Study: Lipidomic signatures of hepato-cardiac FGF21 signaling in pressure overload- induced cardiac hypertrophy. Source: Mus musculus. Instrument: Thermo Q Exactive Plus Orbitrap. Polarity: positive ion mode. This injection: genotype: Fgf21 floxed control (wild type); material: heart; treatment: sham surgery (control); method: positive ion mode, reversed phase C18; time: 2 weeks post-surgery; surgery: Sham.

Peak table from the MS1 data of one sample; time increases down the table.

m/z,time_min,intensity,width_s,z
211.1935,0.51,2.7e6,9,-
239.2246,0.51,2.0e6,9,-
227.2060,0.51,1.3e6,9,-
283.1743,0.55,2.2e6,6,-
302.1953,0.55,1.8e6,6,-
242.1745,0.55,6.6e5,6,-
372.2221,0.55,3.7e5,8,-
258.1694,0.55,3.4e5,6,-
152.0704,0.55,3.2e5,8,-
154.1223,0.55,3.0e5,10,-
162.1282,0.55,2.9e5,10,-
164.1068,0.55,2.2e5,8,-
216.1703,0.57,2.2e6,6,-
195.1224,0.57,2.1e6,8,-
187.1438,0.57,1.1e6,9,-
184.1693,0.57,9.4e5,12,-
330.2267,0.57,8.7e5,8,-
226.1586,0.57,6.3e5,12,-
222.1484,0.57,5.6e5,6,-
158.1537,0.57,4.8e5,8,-
328.1958,0.57,4.4e5,8,-
261.1099,0.57,3.3e5,10,-
274.2006,0.57,2.9e5,8,-
166.0860,0.57,2.8e5,10,-
246.1694,0.57,2.4e5,6,-
170.1172,0.57,2.2e5,6,-
180.1016,0.57,1.8e5,8,-
185.1282,0.57,1.7e5,6,-
274.1643,0.57,1.7e5,8,-
227.1750,0.57,1.5e5,6,-
328.2115,0.57,1.4e5,12,-
342.2268,0.57,1.4e5,15,-
432.2596,0.57,1.0e5,8,-
236.1640,0.57,9.0e4,19,-
182.1901,0.61,2.5e6,10,-
376.2679,0.61,1.5e6,10,-
667.9500,0.61,1.4e6,6,2
189.0969,0.61,1.2e6,8,-
288.2162,0.61,1.2e6,8,-
171.0667,0.61,8.3e5,8,-
152.0358,0.61,7.3e5,8,-
358.2581,0.61,6.5e5,10,-
286.2370,0.61,5.6e5,10,-
174.1598,0.61,5.4e5,8,-
180.1380,0.61,5.3e5,8,-
188.0765,0.61,4.9e5,8,-
169.0457,0.61,3.9e5,8,-
332.2426,0.61,3.3e5,18,-
302.2319,0.61,3.1e5,10,-
344.2421,0.61,2.8e5,10,-
226.1798,0.61,2.5e5,12,-
211.1322,0.61,2.2e5,8,-
223.9886,0.61,2.1e5,12,-
167.1065,0.61,2.0e5,12,-
284.1848,0.61,1.9e5,10,-
355.2879,0.61,1.8e5,19,-
244.1902,0.61,1.8e5,10,-
372.2737,0.61,1.7e5,19,-
356.2424,0.61,1.7e5,10,-
227.1274,0.61,1.7e5,15,-
300.2160,0.61,1.7e5,12,-
179.1064,0.61,1.6e5,12,-
211.0924,0.61,1.6e5,8,-
370.2582,0.61,1.5e5,12,-
230.1233,0.61,1.4e5,8,-
300.1805,0.61,1.4e5,8,-
193.1222,0.61,1.3e5,17,-
181.1221,0.61,1.2e5,17,-
444.2950,0.61,1.2e5,20,-
157.1334,0.61,1.2e5,12,-
209.1169,0.61,1.2e5,16,-
267.1588,0.61,1.1e5,30,-
334.1853,0.61,1.0e5,8,-
372.2375,0.61,1.0e5,12,-
442.3362,0.64,1.6e6,10,-
314.2319,0.64,1.3e6,6,-
284.0460,0.64,8.4e5,8,-
263.1022,0.64,6.5e5,8,-
540.3624,0.64,5.7e5,10,3
340.2477,0.64,4.0e5,6,-
195.1377,0.64,3.0e5,14,-
810.0407,0.64,2.8e5,8,-
328.2476,0.64,2.1e5,10,-
338.2529,0.64,2.0e5,14,-
358.2219,0.64,1.8e5,14,-
318.2269,0.64,1.1e5,14,-
450.3058,0.64,1.1e5,12,-
237.1481,0.64,9.9e4,21,-
382.2582,0.64,9.7e4,8,-
316.2476,0.68,2.7e6,6,-
389.2529,0.68,1.6e6,8,-
228.1954,0.68,1.2e6,8,-
384.2739,0.68,1.1e6,8,-
360.2738,0.68,8.7e5,8,-
304.2112,0.68,2.5e5,10,-
330.2633,0.68,2.5e5,16,-
329.0046,0.68,2.2e5,10,-
255.1586,0.68,2.0e5,8,-
166.1225,0.68,1.3e5,14,-
374.2894,0.68,1.3e5,13,-
